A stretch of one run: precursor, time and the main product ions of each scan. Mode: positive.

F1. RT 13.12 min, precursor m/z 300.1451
106.064=100, 133.009=32, 93.059=19, 149.081=17, 137.011=14, 205.891=7, 69.939=6, 107.116=5, 92.056=3, 41.039=3, 258.081=3

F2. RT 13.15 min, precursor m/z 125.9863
43.026=100, 40.966=9

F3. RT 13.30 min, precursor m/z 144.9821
62.930=100, 54.007=10, 85.981=7, 118.145=5, 65.999=2, 100.944=2

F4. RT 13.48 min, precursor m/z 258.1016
93.057=100, 106.063=84, 74.938=11, 245.862=10, 138.980=8, 210.790=7, 208.162=5, 182.030=5, 137.076=4, 127.143=4, 199.018=4

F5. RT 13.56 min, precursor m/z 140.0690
91.895=100, 68.952=26, 116.104=25, 104.977=22, 84.083=19, 135.020=19, 91.960=19

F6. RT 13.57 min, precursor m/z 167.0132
40.970=100, 84.960=30, 67.000=8, 41.008=4

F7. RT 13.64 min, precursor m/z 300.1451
93.060=100, 106.066=61, 134.097=35, 77.036=22, 120.990=16, 165.043=16, 192.174=13, 45.039=10, 221.979=7, 300.141=6, 282.144=6, 196.827=5, 265.807=5, 119.847=5

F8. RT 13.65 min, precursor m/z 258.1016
93.058=100, 106.063=39, 237.294=7, 198.005=5, 93.126=5, 55.053=4, 132.980=3

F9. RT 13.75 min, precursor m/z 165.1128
107.060=100, 109.958=48, 55.797=41, 116.339=35, 99.031=23, 62.609=23, 106.827=20, 163.218=19, 116.612=18, 55.463=15

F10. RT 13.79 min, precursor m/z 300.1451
106.064=100, 258.189=39, 72.078=32, 65.038=28, 77.037=24, 108.983=19, 128.058=13, 187.911=11, 106.116=9, 65.056=7, 221.060=6, 258.248=6, 88.045=4, 231.009=4

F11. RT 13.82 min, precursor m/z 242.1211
106.066=100, 140.047=36, 107.060=35, 140.093=7, 190.147=7, 187.904=6, 177.165=6, 176.989=4

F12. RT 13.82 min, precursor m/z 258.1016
106.064=100, 186.052=82, 93.063=21, 186.098=10, 49.958=5

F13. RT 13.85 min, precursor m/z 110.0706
42.034=100, 42.053=19, 108.102=16, 91.904=14

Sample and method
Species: Mus musculus
Preparation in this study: Plasma lipidomics by CSH column LC-QTOF (Agilent 6530B), positive mode, MS/MS of pooled samples.
Health: non-diabetic
Method: CSH lipidomics, positive mode, MS/MS, Agilent 6530B QTOF
Material: plasma
Strain: NOD
Title: Metabolomics Workbench ST000075 - GNPS - Combined Metabolomics and Lipidomics of Type 1 Diabetes (QTOF)
Keywords: Metabolomics Workbench, ST000075, biomarker study
